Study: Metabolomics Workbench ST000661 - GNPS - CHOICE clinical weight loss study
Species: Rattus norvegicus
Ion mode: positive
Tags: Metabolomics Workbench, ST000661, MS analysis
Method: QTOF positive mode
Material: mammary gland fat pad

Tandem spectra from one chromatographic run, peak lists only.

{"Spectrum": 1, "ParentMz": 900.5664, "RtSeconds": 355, "ions": [[184.0733, 16], [706.5366, 100], [900.5695, 30]]}

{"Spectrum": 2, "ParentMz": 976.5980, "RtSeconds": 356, "ions": [[184.0734, 12], [782.5686, 100], [976.6042, 31]]}

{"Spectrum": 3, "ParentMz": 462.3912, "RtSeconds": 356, "ions": [[119.0861, 2], [147.0633, 2], [324.9836, 3], [341.0179, 31], [403.3622, 6], [417.3636, 4], [429.0861, 25], [443.9600, 4], [444.3673, 3], [444.3881, 6], [445.1211, 23], [445.1456, 2], [445.3678, 100], [462.3958, 17]]}

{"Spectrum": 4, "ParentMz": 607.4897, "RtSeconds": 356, "ions": [[179.1416, 4], [231.2080, 2], [241.1912, 2], [249.2161, 2], [277.2145, 16], [295.2309, 3], [313.2738, 18], [351.2542, 12], [589.4814, 100], [607.4888, 34]]}

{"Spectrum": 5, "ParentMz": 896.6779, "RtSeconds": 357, "ions": [[269.0929, 4], [314.0828, 3], [391.3012, 3], [411.3193, 5], [451.3456, 5], [487.3384, 5], [497.3590, 3], [505.3726, 3], [517.4229, 6], [527.3635, 3], [533.4205, 4], [590.5554, 5], [603.5329, 6], [611.4700, 8], [614.4156, 4], [626.5221, 3], [628.5366, 8], [629.5375, 6], [651.5509, 4], [653.5460, 24], [697.5310, 5], [711.5515, 5], [727.5553, 3], [793.6379, 6], [811.6473, 8], [878.6116, 4], [878.6703, 7], [896.6772, 100]]}

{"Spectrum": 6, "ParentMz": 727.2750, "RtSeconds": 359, "ions": [[355.0784, 8], [585.4739, 73], [586.4991, 73], [601.5090, 100]]}

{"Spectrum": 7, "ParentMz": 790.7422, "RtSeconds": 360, "ions": [[184.0741, 19], [369.3526, 7], [404.3874, 3], [603.5356, 13], [604.5386, 18], [605.5410, 100], [649.5200, 9], [732.5538, 95]]}

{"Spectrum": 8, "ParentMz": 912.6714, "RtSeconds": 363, "ions": [[177.1218, 1], [184.0732, 5], [257.2123, 1], [277.2148, 1], [284.0270, 1], [411.3062, 4], [457.3269, 1], [577.5073, 1], [599.5140, 2], [603.5025, 1], [603.5427, 2], [605.5488, 1], [627.5182, 2], [652.5294, 1], [677.4589, 3], [684.4676, 1], [695.4658, 2], [754.5379, 3], [795.5804, 1], [830.5351, 1], [830.5759, 2], [852.5818, 1], [859.6231, 1], [876.6720, 1], [894.5919, 1], [894.6510, 4], [894.6808, 4], [912.6749, 100]]}

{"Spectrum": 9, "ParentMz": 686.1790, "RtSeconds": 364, "ions": [[207.0312, 12], [223.0642, 21], [265.0194, 5], [266.9983, 11], [281.0524, 52], [297.0831, 16], [341.0161, 6], [355.0710, 100], [371.1025, 52], [371.1356, 2], [373.0806, 5], [429.0884, 21], [447.1064, 5], [669.1569, 4], [686.1806, 93]]}

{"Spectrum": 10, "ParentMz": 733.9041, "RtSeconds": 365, "ions": [[86.0989, 3], [125.0005, 6], [184.0741, 100], [185.0764, 28], [731.2255, 6]]}

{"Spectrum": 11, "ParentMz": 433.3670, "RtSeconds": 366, "ions": [[125.0603, 31], [125.0700, 10], [139.0736, 21], [167.0709, 39], [387.3831, 4], [391.3617, 62], [433.3704, 100]]}

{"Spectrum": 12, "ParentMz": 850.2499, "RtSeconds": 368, "ions": [[147.0659, 2], [207.0324, 3], [221.0843, 2], [223.0636, 6], [266.9988, 12], [281.0508, 20], [297.0828, 5], [341.0185, 21], [355.0705, 73], [371.1017, 49], [415.0368, 4], [429.0893, 27], [445.1190, 30], [503.1068, 8], [519.1385, 5], [577.1301, 4], [815.2133, 22], [850.2515, 100]]}

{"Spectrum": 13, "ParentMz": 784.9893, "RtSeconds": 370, "ions": [[86.0985, 2], [125.0012, 5], [184.0740, 100], [185.0768, 27], [186.0782, 10], [782.0969, 4]]}

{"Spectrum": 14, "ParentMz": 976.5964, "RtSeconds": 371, "ions": [[184.0736, 13], [782.5692, 100], [976.5978, 24]]}

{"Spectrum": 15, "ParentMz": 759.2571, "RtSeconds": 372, "ions": [[86.0989, 3], [125.0011, 5], [184.0745, 100], [185.0772, 4]]}

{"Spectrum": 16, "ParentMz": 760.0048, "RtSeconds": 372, "ions": [[86.0993, 3], [125.0011, 7], [184.0744, 100], [185.0769, 24], [757.1586, 5]]}

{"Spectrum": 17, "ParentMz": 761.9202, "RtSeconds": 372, "ions": [[125.0009, 4], [184.0744, 100], [185.0773, 41], [186.0784, 30], [187.0805, 4], [759.1625, 6]]}

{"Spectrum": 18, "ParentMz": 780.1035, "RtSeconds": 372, "ions": [[125.0000, 4], [184.0731, 100], [184.0959, 4], [185.0777, 25], [185.9326, 2], [186.0785, 27], [186.0905, 6], [187.0846, 2], [758.5532, 24], [758.5818, 15], [759.5497, 5], [759.5675, 15], [759.5847, 7], [760.5593, 10], [760.5804, 3], [761.5700, 10]]}

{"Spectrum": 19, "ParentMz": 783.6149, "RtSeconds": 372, "ions": [[86.0991, 3], [125.0011, 7], [184.0744, 100], [185.0768, 31], [781.0916, 9]]}

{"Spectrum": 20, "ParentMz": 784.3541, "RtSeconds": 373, "ions": [[86.0985, 2], [125.0010, 5], [184.0741, 100], [185.0769, 23], [186.0784, 6], [782.0956, 3]]}

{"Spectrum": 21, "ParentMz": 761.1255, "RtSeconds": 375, "ions": [[86.0983, 2], [125.0006, 6], [184.0733, 100], [185.0765, 29], [186.0775, 12], [758.1690, 2]]}

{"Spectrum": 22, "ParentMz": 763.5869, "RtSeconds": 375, "ions": [[86.0976, 1], [184.0732, 12], [185.0783, 5], [186.0778, 6], [187.0802, 2], [188.0812, 1], [575.5086, 1], [577.5223, 2], [578.5231, 21], [579.5325, 1], [621.5721, 1], [622.4939, 2], [622.5557, 1], [623.5054, 4], [665.4723, 2], [745.5586, 1], [763.5869, 100]]}

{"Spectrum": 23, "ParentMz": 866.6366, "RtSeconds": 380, "ions": [[184.0731, 16], [606.5690, 3], [653.5425, 11], [653.5698, 3], [681.5794, 100], [768.6296, 3], [806.5421, 3], [808.5800, 99], [863.8875, 3]]}

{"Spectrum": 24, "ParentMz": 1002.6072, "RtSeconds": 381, "ions": [[184.0720, 11], [808.5809, 100], [1002.6093, 19]]}

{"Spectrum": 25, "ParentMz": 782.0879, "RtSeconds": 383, "ions": [[184.0739, 100], [185.0765, 5]]}

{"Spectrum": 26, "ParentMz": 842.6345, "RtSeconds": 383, "ions": [[184.0735, 10], [655.5667, 12], [656.5689, 19], [657.5726, 100], [784.5844, 39]]}

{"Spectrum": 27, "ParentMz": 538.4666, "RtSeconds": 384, "ions": [[69.0721, 3], [70.0669, 4], [71.0861, 4], [95.0886, 7], [96.0879, 6], [161.1301, 3], [183.1798, 5], [245.2337, 7], [251.2577, 10], [252.2672, 5], [257.2115, 61], [257.2310, 9], [258.2150, 48], [262.2552, 19], [263.2421, 6], [263.2599, 46], [264.2588, 40], [265.2719, 7], [337.2794, 8], [338.2736, 11], [338.2864, 8], [502.4927, 18], [518.4821, 10], [520.4422, 100], [520.4977, 85], [520.5260, 18]]}

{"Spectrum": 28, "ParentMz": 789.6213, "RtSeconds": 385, "ions": [[184.0742, 7], [185.0768, 2], [186.0791, 2], [603.5377, 9], [604.5385, 100], [605.5502, 8], [606.5638, 4], [626.5226, 2], [648.4984, 4], [730.4802, 3], [730.5018, 3], [731.6008, 6]]}

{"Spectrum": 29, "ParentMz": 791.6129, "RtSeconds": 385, "ions": [[605.5497, 13], [606.5536, 100], [650.5204, 5]]}

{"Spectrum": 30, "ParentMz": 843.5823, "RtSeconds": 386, "ions": [[184.0734, 11], [342.3089, 2], [655.5664, 18], [656.5690, 30], [657.5696, 29], [658.5746, 100], [702.5601, 4], [784.5889, 5], [785.5864, 47], [825.6263, 5], [843.5850, 99]]}

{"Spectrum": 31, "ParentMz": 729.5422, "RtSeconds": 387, "ions": [[125.0027, 3], [184.0726, 16], [341.3116, 4], [588.4960, 5], [603.5341, 100], [729.5485, 9]]}

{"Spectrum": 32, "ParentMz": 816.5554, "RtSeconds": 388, "ions": [[184.0746, 35], [389.3060, 6], [630.5599, 3], [631.5625, 80], [675.5356, 100], [758.5812, 3], [814.0074, 2]]}

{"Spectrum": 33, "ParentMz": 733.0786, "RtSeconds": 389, "ions": [[125.0002, 4], [184.0736, 100], [185.0759, 17], [714.5952, 2]]}

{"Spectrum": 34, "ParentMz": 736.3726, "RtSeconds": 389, "ions": [[86.0985, 2], [125.0006, 5], [184.0738, 100], [185.0766, 27], [186.0780, 8], [734.2470, 2]]}

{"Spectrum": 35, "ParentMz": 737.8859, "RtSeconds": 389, "ions": [[86.0984, 2], [125.0000, 4], [184.0738, 100], [185.0764, 44], [186.0778, 34], [187.0811, 5], [735.2417, 5]]}

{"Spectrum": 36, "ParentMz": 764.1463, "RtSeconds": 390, "ions": [[184.0731, 100], [185.0777, 36], [186.0761, 26], [187.0831, 11], [579.5473, 3], [737.5891, 19]]}

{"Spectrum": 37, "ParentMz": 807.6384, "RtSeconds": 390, "ions": [[125.0016, 2], [184.0734, 54], [185.0768, 2], [624.4944, 2], [734.5490, 2], [734.5789, 2], [748.5236, 3], [772.6382, 3], [789.6658, 1], [805.1369, 1], [807.6350, 100]]}

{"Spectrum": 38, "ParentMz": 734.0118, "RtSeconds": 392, "ions": [[125.0002, 6], [184.0737, 100], [185.0759, 16], [186.0771, 4], [496.3428, 4], [715.6000, 2], [731.2991, 2], [732.2052, 4], [732.2349, 5], [732.2593, 5]]}

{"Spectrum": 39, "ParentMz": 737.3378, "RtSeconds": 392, "ions": [[86.0989, 2], [125.0005, 6], [184.0736, 100], [185.0767, 37], [186.0786, 18], [735.5735, 5]]}

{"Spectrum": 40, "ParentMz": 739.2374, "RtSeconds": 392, "ions": [[184.0725, 100], [185.0728, 43], [186.0780, 47], [187.0824, 3], [187.0930, 10]]}

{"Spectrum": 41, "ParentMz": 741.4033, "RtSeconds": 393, "ions": [[313.2688, 3], [314.2782, 8], [361.2709, 3], [551.5123, 4], [599.5030, 17], [599.5347, 5], [600.5039, 100], [601.5156, 51], [601.5674, 6], [723.5607, 6]]}

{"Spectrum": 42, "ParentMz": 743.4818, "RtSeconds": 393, "ions": [[184.0736, 3], [601.5166, 14], [602.5224, 100]]}

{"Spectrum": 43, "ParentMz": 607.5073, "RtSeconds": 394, "ions": [[55.0626, 2], [69.0717, 2], [71.0892, 3], [77.0377, 3], [81.0737, 2], [91.0566, 3], [95.0910, 8], [109.1004, 3], [124.1216, 3], [135.1186, 3], [149.1286, 2], [263.1772, 1], [266.2572, 1], [279.2693, 37], [279.2847, 6], [310.2465, 4], [337.2721, 12], [338.2741, 3], [589.4809, 8], [607.5119, 100]]}

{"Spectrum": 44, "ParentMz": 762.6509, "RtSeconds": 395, "ions": [[125.0004, 5], [184.0741, 100], [185.0766, 44], [186.0781, 19], [760.1710, 9], [760.5795, 3]]}

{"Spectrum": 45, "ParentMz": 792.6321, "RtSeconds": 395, "ions": [[125.0002, 3], [184.0736, 100], [365.3039, 2], [526.3298, 4], [605.5476, 3], [606.5539, 4], [607.5556, 22], [651.5335, 47], [734.5714, 2], [790.0577, 2]]}

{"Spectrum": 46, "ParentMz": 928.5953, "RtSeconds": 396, "ions": [[184.0737, 16], [632.5048, 3], [734.5680, 100], [760.6059, 11], [811.6031, 8], [910.6247, 3], [910.7238, 3], [928.5858, 4]]}

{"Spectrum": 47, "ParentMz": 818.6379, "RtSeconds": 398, "ions": [[184.0741, 58], [633.5551, 3], [633.5829, 2], [677.5526, 42], [760.5837, 100], [810.6003, 6]]}

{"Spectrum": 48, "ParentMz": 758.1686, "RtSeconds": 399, "ions": [[86.0982, 4], [125.0015, 6], [184.0728, 100], [739.6030, 7]]}

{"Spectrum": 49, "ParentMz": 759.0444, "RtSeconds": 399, "ions": [[86.0983, 2], [124.9993, 4], [184.0733, 100], [185.0764, 13], [740.6328, 5]]}

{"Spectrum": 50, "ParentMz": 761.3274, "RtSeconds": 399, "ions": [[124.9999, 5], [184.0737, 100], [185.0762, 12], [759.1681, 3]]}

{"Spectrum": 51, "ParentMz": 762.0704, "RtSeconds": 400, "ions": [[86.0988, 2], [125.0006, 5], [184.0738, 100], [185.0763, 18], [759.1769, 3]]}
